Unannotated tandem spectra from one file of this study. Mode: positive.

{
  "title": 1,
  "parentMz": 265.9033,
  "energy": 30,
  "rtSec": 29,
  "ions": [[84.9601, 8], [116.9663, 9], [142.9819, 28], [156.9975, 94], [178.0428, 5], [178.8510, 5], [183.0130, 10], [185.0285, 8], [197.0289, 51], [199.0446, 57], [224.9272, 6], [237.9084, 14], [241.0911, 100], [243.1070, 61], [255.9186, 9]]
}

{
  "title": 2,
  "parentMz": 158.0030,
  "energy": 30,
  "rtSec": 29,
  "ions": [[78.9977, 8], [97.0081, 31], [106.9924, 19], [125.0028, 100]]
}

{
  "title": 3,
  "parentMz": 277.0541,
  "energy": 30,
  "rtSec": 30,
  "ions": [[164.9533, 1], [182.9635, 1], [229.0863, 1], [240.0218, 1], [249.0220, 1], [259.0431, 1], [277.0523, 100]]
}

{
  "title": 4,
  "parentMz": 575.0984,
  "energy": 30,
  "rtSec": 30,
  "ions": [[299.0437, 100], [315.0176, 73], [575.0986, 53]]
}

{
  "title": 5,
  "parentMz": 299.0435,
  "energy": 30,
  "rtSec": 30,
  "ions": [[74.7594, 1], [299.0433, 100]]
}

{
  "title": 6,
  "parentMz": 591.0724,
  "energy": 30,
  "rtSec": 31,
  "ions": [[315.0176, 100], [591.0728, 25]]
}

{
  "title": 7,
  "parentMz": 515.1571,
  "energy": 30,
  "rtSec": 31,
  "ions": [[277.0526, 22], [277.0628, 16], [295.0634, 81], [515.1519, 100]]
}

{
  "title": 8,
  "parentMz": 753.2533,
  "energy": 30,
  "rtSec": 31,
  "ions": [[277.0517, 8], [277.0615, 14], [295.0631, 35], [515.1515, 100]]
}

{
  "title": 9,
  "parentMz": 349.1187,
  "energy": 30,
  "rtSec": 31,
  "ions": [[131.1180, 7], [230.0696, 4], [239.1058, 100], [277.0527, 30], [295.0633, 66]]
}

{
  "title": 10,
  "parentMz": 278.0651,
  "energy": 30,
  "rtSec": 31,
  "ions": [[59.9321, 1], [85.0777, 1], [102.8774, 1], [123.0349, 1], [195.8148, 1], [224.7863, 1], [249.2367, 1], [278.0657, 100]]
}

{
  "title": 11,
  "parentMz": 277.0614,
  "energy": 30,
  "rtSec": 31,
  "ions": [[74.9183, 1], [108.0085, 1], [152.9904, 1], [265.8673, 1], [277.0629, 100]]
}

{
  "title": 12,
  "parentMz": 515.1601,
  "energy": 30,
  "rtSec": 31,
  "ions": [[277.0521, 25], [277.0621, 32], [295.0635, 100]]
}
